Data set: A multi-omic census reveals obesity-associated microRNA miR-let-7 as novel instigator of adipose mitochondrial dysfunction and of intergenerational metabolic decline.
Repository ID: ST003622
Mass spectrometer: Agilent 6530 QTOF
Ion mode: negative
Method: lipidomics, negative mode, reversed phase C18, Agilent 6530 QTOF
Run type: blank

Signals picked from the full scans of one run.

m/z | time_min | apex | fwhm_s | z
777.494 | 0.95 | 1.5e3 | 7 | 1
496.294 | 0.95 | 1.3e3 | 8 | -
335.144 | 0.95 | 1.2e3 | 4 | -
516.280 | 0.95 | 9.8e2 | 7 | -
557.333 | 0.96 | 1.6e3 | 10 | -
753.451 | 0.96 | 1.5e3 | 6 | -
295.067 | 0.96 | 1.1e3 | 3 | -
478.991 | 0.97 | 1.5e3 | 23 | -
571.326 | 0.97 | 1.2e3 | 8 | -
601.350 | 0.97 | 1.5e3 | 7 | -
495.298 | 0.97 | 1.3e3 | 7 | -
310.181 | 0.97 | 1.3e3 | 7 | -
577.313 | 0.97 | 1.2e3 | 6 | -
851.538 | 0.97 | 1.1e3 | 7 | -
470.035 | 0.97 | 9.3e2 | 5 | -
129.978 | 0.97 | 9.3e2 | 13 | -
531.002 | 0.97 | 9.2e2 | 13 | -
376.105 | 0.98 | 1.7e3 | 6 | -
540.313 | 0.98 | 1.2e3 | 5 | -
402.362 | 0.98 | 1.0e3 | 5 | -
537.019 | 0.98 | 1.0e3 | 3 | -
806.462 | 0.98 | 9.9e2 | 5 | -
461.267 | 0.98 | 9.8e2 | 5 | -
119.951 | 0.98 | 9.4e2 | 9 | -
365.037 | 0.99 | 1.6e3 | 18 | -
485.279 | 0.99 | 1.4e3 | 5 | -
382.016 | 0.99 | 1.4e3 | 20 | -
995.028 | 0.99 | 1.4e3 | 3 | -
454.121 | 0.99 | 1.1e3 | 5 | -
429.153 | 0.99 | 1.1e3 | 5 | -
231.053 | 1.00 | 1.4e3 | 8 | -
367.000 | 1.00 | 1.4e3 | 6 | -
447.037 | 1.00 | 1.4e3 | 7 | -
139.008 | 1.00 | 1.3e3 | 9 | -
169.017 | 1.00 | 1.3e3 | 8 | -
293.050 | 1.00 | 1.3e3 | 5 | -
533.286 | 1.00 | 1.2e3 | 8 | -
376.176 | 1.00 | 1.0e3 | 4 | -
387.215 | 1.01 | 1.7e3 | 6 | -
569.331 | 1.01 | 1.3e3 | 8 | -
